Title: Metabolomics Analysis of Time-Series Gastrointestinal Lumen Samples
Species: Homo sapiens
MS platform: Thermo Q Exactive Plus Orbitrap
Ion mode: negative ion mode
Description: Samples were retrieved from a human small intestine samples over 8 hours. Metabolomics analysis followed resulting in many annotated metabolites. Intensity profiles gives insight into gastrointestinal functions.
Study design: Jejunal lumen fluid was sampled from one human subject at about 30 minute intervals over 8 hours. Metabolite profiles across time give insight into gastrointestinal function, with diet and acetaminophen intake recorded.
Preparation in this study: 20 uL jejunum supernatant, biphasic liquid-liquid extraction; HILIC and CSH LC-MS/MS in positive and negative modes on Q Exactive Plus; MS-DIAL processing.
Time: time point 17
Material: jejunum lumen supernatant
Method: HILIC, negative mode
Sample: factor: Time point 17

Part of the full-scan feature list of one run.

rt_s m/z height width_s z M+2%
524 543.277 9.9e4 3 1 -
524 128.034 2.5e5 5 1 -
524 132.059 8.2e4 4 - -
524 131.075 2.3e5 3 - -
524 100.932 2.2e5 3 - -
525 318.143 3.5e5 4 1 -
525 331.994 1.5e5 5 - -
525 374.156 1.1e5 5 1 -
525 291.020 1.0e5 4 1 -
525 213.048 3.1e5 6 1 -
525 323.175 1.5e5 3 1 -
525 337.026 1.3e5 4 1 -
525 241.011 1.1e5 3 - -
525 492.208 9.9e4 6 1 -
525 218.079 2.4e5 4 - -
525 513.230 1.6e5 3 1 -
525 285.989 1.5e5 5 1 -
525 260.124 1.4e5 3 1 -
525 357.177 1.0e5 4 - -
526 203.019 8.7e4 4 - -
526 294.109 8.7e4 3 - -
527 132.866 2.3e5 4 - -
527 437.167 9.5e4 3 1 -
527 353.122 7.4e4 3 - -
527 105.018 2.4e5 6 - -
527 272.086 1.8e5 3 1 -
527 277.117 1.4e5 3 - -
527 280.136 1.1e5 3 - -
527 74.023 3.8e5 3 - -
527 75.029 3.1e5 2 - -
527 275.104 1.5e5 3 - -
527 61.987 1.4e5 9 - -
528 244.962 6.7e5 4 - -
528 147.028 6.4e5 7 - -
528 329.146 4.3e5 2 1 -
528 228.098 2.5e5 5 1 -
528 129.018 1.5e5 17 - -
528 429.198 1.3e5 4 1 -
528 330.130 8.6e4 3 1 -
528 72.008 7.3e4 3 - -
528 247.981 6.2e5 4 - -
528 231.059 4.7e5 3 1 -
528 300.119 4.6e5 2 1 -
528 237.096 4.4e5 4 1 -
528 253.130 3.8e5 3 1 -
528 116.927 3.1e5 3 - -
528 106.046 2.4e5 3 - -
528 355.234 2.2e5 3 1 -
528 287.135 2.0e5 2 - -
528 220.081 1.3e5 2 - -
528 165.011 1.1e5 4 - -
528 161.992 1.1e5 4 - -
528 304.150 1.1e5 3 - -
528 365.122 7.5e4 2 - -
529 418.111 5.9e5 4 1 29
529 487.177 2.9e5 4 1 5
529 490.196 2.6e5 3 1 -
529 332.145 1.9e5 3 1 -
529 295.093 1.3e5 3 1 -
529 302.065 1.0e5 4 - -
529 572.230 9.8e4 2 - -
529 428.140 1.1e5 6 1 -
529 382.134 9.9e4 5 1 -
529 531.203 7.5e4 4 - -
530 172.021 2.7e5 6 - -
530 331.161 1.2e5 3 1 -
530 175.040 3.0e5 5 - -
530 449.169 2.7e5 5 1 -
530 446.150 2.6e5 5 1 -
530 290.135 2.0e5 3 1 -
530 267.145 1.6e5 4 1 -
530 313.151 1.6e5 3 1 -
530 65.013 1.1e5 6 - -
531 112.984 5.1e5 10 - -
531 387.113 4.5e5 3 1 3
531 105.018 3.2e5 7 - -
531 341.108 1.4e5 4 1 -
531 261.089 1.2e5 2 1 -
531 258.070 9.2e4 2 - -
531 404.103 8.5e4 2 - -
531 476.180 7.7e4 2 - -
531 113.034 2.9e5 3 - -
531 473.161 2.2e5 2 - -
531 128.034 2.1e5 1 - -
531 199.032 1.7e5 2 - -
531 271.973 1.6e5 2 - -
531 114.018 1.3e5 4 - -
531 132.048 1.2e5 3 - -
531 133.057 7.4e4 3 - -
532 147.048 5.2e5 1 - -
532 373.172 1.5e5 3 1 -
532 107.086 1.3e5 1 - -
532 300.080 1.1e5 2 - -
532 303.099 1.1e5 2 - -
532 493.193 1.2e5 3 - -
533 320.111 3.9e5 4 1 -
533 196.975 1.9e5 4 - -
533 171.005 1.7e5 8 - -
533 360.140 1.4e5 5 1 -
533 395.203 1.2e5 3 - -
